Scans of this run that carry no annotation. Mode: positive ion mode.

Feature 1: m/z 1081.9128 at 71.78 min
{90.977, 3%}
{226.952, 3%}
{551.444, 28%}
{552.447, 18%}
{553.459, 100%}
{554.463, 12%}

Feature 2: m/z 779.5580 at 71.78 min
{59.050, 8%}
{80.949, 6%}
{86.097, 7%}
{90.977, 11%}
{146.982, 15%}
{158.965, 7%}
{216.924, 8%}
{226.951, 11%}
{231.065, 7%}
{243.063, 44%}
{257.081, 8%}
{705.521, 61%}
{706.525, 10%}
{719.538, 26%}
{747.532, 97%}
{748.538, 26%}
{749.546, 17%}
{779.557, 100%}

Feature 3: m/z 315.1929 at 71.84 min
{90.977, 25%}
{102.949, 5%}
{116.964, 4%}
{144.994, 4%}
{159.012, 4%}
{163.006, 8%}
{215.088, 4%}
{218.189, 4%}
{240.232, 10%}
{254.210, 100%}
{254.246, 48%}
{255.157, 6%}
{255.215, 6%}
{255.249, 4%}
{268.263, 5%}
{269.267, 30%}
{270.241, 4%}
{270.268, 5%}

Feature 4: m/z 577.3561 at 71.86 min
{57.070, 1%}
{80.948, 4%}
{82.945, 1%}
{90.977, 22%}
{158.964, 15%}
{167.902, 1%}
{198.955, 1%}
{216.922, 1%}
{226.951, 8%}
{287.146, 1%}
{345.185, 1%}
{383.183, 1%}
{470.387, 1%}
{487.323, 3%}
{505.333, 2%}
{517.334, 1%}
{519.310, 1%}
{577.354, 100%}

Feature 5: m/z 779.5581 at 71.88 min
{59.050, 5%}
{80.949, 6%}
{86.097, 6%}
{90.977, 11%}
{146.982, 12%}
{158.965, 5%}
{216.924, 5%}
{226.951, 9%}
{231.063, 46%}
{243.063, 32%}
{257.079, 7%}
{705.521, 50%}
{706.521, 9%}
{719.537, 22%}
{747.532, 93%}
{748.535, 23%}
{749.546, 15%}
{779.558, 100%}

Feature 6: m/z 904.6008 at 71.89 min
{71.074, 5%}
{86.097, 33%}
{90.977, 11%}
{146.982, 100%}
{158.964, 8%}
{216.922, 10%}
{226.952, 13%}
{631.564, 25%}
{632.566, 6%}
{647.229, 4%}
{652.534, 5%}
{653.548, 88%}
{654.550, 18%}
{777.537, 14%}
{836.616, 4%}

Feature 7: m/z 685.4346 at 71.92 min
{59.050, 6%}
{62.982, 1%}
{80.948, 7%}
{82.945, 5%}
{90.977, 18%}
{101.060, 1%}
{120.966, 1%}
{158.964, 9%}
{199.127, 1%}
{216.922, 15%}
{218.919, 16%}
{226.952, 18%}
{244.066, 1%}
{344.871, 1%}
{359.030, 1%}
{386.239, 1%}
{639.719, 1%}
{685.436, 100%}

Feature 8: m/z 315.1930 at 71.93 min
{62.982, 3%}
{90.977, 25%}
{102.949, 8%}
{116.963, 4%}
{144.996, 6%}
{159.013, 5%}
{163.006, 7%}
{218.188, 4%}
{240.232, 11%}
{254.210, 100%}
{254.246, 52%}
{255.157, 7%}
{255.215, 8%}
{255.249, 4%}
{268.262, 5%}
{269.267, 33%}
{270.241, 4%}
{270.269, 5%}

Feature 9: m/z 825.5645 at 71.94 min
{59.050, 6%}
{80.948, 4%}
{86.097, 12%}
{90.977, 13%}
{104.107, 3%}
{146.982, 7%}
{158.964, 7%}
{184.073, 100%}
{185.077, 7%}
{216.923, 7%}
{226.951, 13%}
{795.546, 5%}

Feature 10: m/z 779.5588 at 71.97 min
{59.050, 7%}
{80.948, 6%}
{86.097, 7%}
{90.977, 15%}
{146.982, 12%}
{158.964, 10%}
{226.951, 10%}
{231.063, 19%}
{242.056, 5%}
{243.063, 37%}
{257.078, 7%}
{705.521, 45%}
{706.525, 8%}
{719.537, 17%}
{747.531, 100%}
{748.537, 23%}
{749.544, 14%}
{779.558, 76%}

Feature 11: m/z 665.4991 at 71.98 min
{80.948, 4%}
{90.977, 9%}
{130.003, 24%}
{148.013, 100%}
{158.964, 6%}
{198.957, 4%}
{216.923, 4%}
{226.952, 7%}
{540.475, 61%}
{541.480, 11%}
{558.486, 85%}
{559.489, 12%}

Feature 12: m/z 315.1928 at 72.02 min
{62.982, 4%}
{90.977, 24%}
{102.949, 6%}
{116.963, 4%}
{144.995, 5%}
{159.013, 8%}
{161.009, 4%}
{163.006, 8%}
{218.189, 4%}
{220.882, 3%}
{240.232, 9%}
{254.210, 100%}
{254.246, 56%}
{255.155, 4%}
{255.215, 5%}
{268.262, 5%}
{269.267, 38%}
{270.269, 5%}

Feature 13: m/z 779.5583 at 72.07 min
{59.050, 11%}
{67.084, 12%}
{80.948, 12%}
{86.097, 13%}
{90.977, 31%}
{120.967, 12%}
{146.982, 37%}
{158.964, 19%}
{216.923, 12%}
{226.952, 30%}
{231.063, 10%}
{243.063, 36%}
{705.519, 55%}
{719.543, 20%}
{747.531, 91%}
{748.532, 18%}
{749.554, 17%}
{779.551, 100%}

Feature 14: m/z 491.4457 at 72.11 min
{57.071, 3%}
{80.949, 21%}
{82.945, 49%}
{86.097, 10%}
{90.977, 100%}
{158.964, 51%}
{208.912, 9%}
{218.920, 42%}
{226.952, 29%}
{266.959, 28%}
{326.849, 3%}
{355.151, 4%}
{459.259, 5%}
{491.443, 14%}

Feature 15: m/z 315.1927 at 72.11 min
{90.977, 23%}
{102.949, 7%}
{116.964, 4%}
{144.995, 6%}
{159.013, 5%}
{163.006, 9%}
{215.089, 3%}
{218.191, 3%}
{240.231, 10%}
{254.212, 100%}
{254.248, 50%}
{255.158, 6%}
{255.214, 7%}
{255.252, 3%}
{268.264, 5%}
{269.267, 34%}
{270.243, 4%}
{270.270, 4%}

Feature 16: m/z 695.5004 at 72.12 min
{59.050, 12%}
{80.948, 12%}
{82.945, 10%}
{90.977, 47%}
{158.964, 33%}
{216.923, 14%}
{218.055, 5%}
{218.920, 32%}
{226.952, 64%}
{243.063, 11%}
{257.078, 15%}
{258.083, 3%}
{271.094, 31%}
{272.099, 10%}
{349.847, 3%}
{679.472, 27%}
{680.473, 29%}
{695.493, 100%}

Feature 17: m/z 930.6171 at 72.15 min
{86.097, 32%}
{90.977, 10%}
{146.982, 88%}
{158.964, 8%}
{216.923, 6%}
{226.951, 12%}
{266.982, 6%}
{367.321, 6%}
{493.268, 5%}
{595.739, 5%}
{657.582, 22%}
{658.586, 4%}
{672.746, 4%}
{678.545, 5%}
{679.563, 100%}
{680.566, 20%}
{803.555, 17%}
{862.624, 4%}

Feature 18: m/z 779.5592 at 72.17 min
{59.050, 11%}
{80.948, 8%}
{86.097, 9%}
{90.977, 26%}
{146.982, 22%}
{158.964, 16%}
{216.922, 11%}
{226.951, 28%}
{242.056, 8%}
{243.063, 36%}
{257.079, 8%}
{705.522, 60%}
{706.524, 8%}
{719.537, 19%}
{747.533, 99%}
{748.536, 22%}
{749.547, 13%}
{779.553, 100%}

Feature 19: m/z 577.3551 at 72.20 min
{57.071, 1%}
{80.948, 5%}
{82.945, 1%}
{83.086, 1%}
{90.977, 26%}
{158.964, 20%}
{218.917, 1%}
{226.951, 9%}
{236.906, 1%}
{272.286, 1%}
{383.183, 1%}
{426.816, 1%}
{487.322, 2%}
{505.332, 1%}
{517.330, 1%}
{551.245, 1%}
{558.544, 1%}
{577.354, 100%}

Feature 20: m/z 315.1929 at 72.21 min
{62.982, 4%}
{84.081, 3%}
{90.977, 19%}
{102.949, 9%}
{116.964, 5%}
{132.959, 4%}
{144.995, 5%}
{159.014, 4%}
{163.006, 7%}
{240.232, 10%}
{254.212, 100%}
{254.248, 52%}
{255.158, 5%}
{255.215, 8%}
{255.251, 4%}
{268.264, 4%}
{269.267, 33%}
{270.270, 4%}

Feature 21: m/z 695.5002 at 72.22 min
{59.050, 5%}
{80.949, 17%}
{82.945, 11%}
{90.977, 54%}
{158.964, 38%}
{216.923, 17%}
{218.056, 10%}
{218.920, 39%}
{219.062, 4%}
{226.952, 62%}
{243.063, 12%}
{257.079, 23%}
{271.094, 46%}
{272.099, 9%}
{679.468, 32%}
{680.472, 35%}
{681.475, 3%}
{695.490, 100%}

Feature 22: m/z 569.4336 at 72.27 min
{57.071, 6%}
{59.050, 7%}
{71.086, 8%}
{80.949, 35%}
{82.945, 21%}
{85.102, 6%}
{90.977, 100%}
{146.982, 6%}
{158.964, 43%}
{216.923, 7%}
{226.952, 44%}
{238.904, 6%}
{282.210, 6%}
{329.972, 7%}
{383.166, 10%}
{476.469, 7%}
{489.289, 9%}
{546.640, 5%}

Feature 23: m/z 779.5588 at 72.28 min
{59.050, 5%}
{80.949, 6%}
{86.097, 5%}
{90.977, 17%}
{120.966, 4%}
{146.982, 17%}
{158.964, 10%}
{164.009, 5%}
{184.073, 4%}
{216.923, 7%}
{226.952, 15%}
{243.063, 18%}
{705.522, 20%}
{719.536, 9%}
{747.532, 44%}
{748.538, 11%}
{749.549, 8%}
{779.558, 100%}

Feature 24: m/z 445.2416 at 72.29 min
{73.047, 9%}
{90.977, 21%}
{91.058, 35%}
{149.045, 6%}
{158.964, 5%}
{167.055, 21%}
{172.980, 5%}
{220.885, 5%}
{225.043, 5%}
{273.167, 4%}
{294.957, 8%}
{341.017, 4%}
{342.997, 6%}
{345.188, 100%}
{346.192, 8%}
{355.210, 5%}
{359.028, 46%}
{360.029, 10%}

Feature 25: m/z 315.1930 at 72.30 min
{90.977, 21%}
{102.949, 9%}
{116.964, 4%}
{144.995, 7%}
{159.013, 4%}
{163.005, 7%}
{218.191, 4%}
{220.884, 4%}
{240.232, 10%}
{254.212, 100%}
{254.248, 56%}
{255.157, 5%}
{255.215, 6%}
{255.252, 4%}
{268.264, 4%}
{269.267, 37%}
{270.243, 5%}
{270.271, 5%}

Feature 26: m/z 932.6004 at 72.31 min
{86.097, 4%}
{90.977, 4%}
{146.982, 10%}
{226.952, 4%}
{680.568, 8%}
{681.571, 4%}
{749.548, 100%}
{750.551, 25%}

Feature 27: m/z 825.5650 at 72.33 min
{59.050, 3%}
{80.949, 4%}
{86.097, 8%}
{90.977, 10%}
{146.982, 7%}
{158.964, 7%}
{184.073, 100%}
{185.077, 6%}
{216.923, 5%}
{226.951, 11%}
{795.548, 5%}
{825.560, 20%}

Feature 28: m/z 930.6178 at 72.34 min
{86.097, 29%}
{90.977, 10%}
{146.982, 82%}
{158.964, 6%}
{216.923, 7%}
{226.952, 13%}
{367.319, 6%}
{493.271, 4%}
{578.792, 5%}
{594.742, 5%}
{595.739, 6%}
{657.582, 18%}
{679.563, 100%}
{680.568, 19%}
{794.501, 5%}
{803.558, 11%}
{862.623, 5%}
{930.619, 7%}

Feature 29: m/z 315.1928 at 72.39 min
{62.982, 4%}
{90.977, 19%}
{102.948, 8%}
{116.964, 4%}
{144.995, 5%}
{159.013, 6%}
{163.006, 8%}
{197.920, 4%}
{240.232, 8%}
{254.212, 100%}
{254.248, 51%}
{255.158, 5%}
{255.215, 8%}
{255.251, 3%}
{268.264, 3%}
{269.267, 36%}
{270.243, 3%}
{270.270, 3%}

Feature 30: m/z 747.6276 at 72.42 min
{80.948, 5%}
{90.977, 16%}
{120.966, 6%}
{158.964, 8%}
{164.008, 6%}
{184.073, 11%}
{216.923, 5%}
{226.951, 8%}
{465.371, 100%}
{466.372, 13%}
{505.747, 7%}
{519.767, 7%}
{541.769, 5%}
{549.808, 4%}
{555.784, 4%}
{687.477, 6%}

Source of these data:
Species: Bathymodiolus brooksi
Instrument: Q Exactive
Preparation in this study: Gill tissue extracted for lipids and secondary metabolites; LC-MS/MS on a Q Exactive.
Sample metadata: material: gill tissue
Title: Bathymodiolus comp
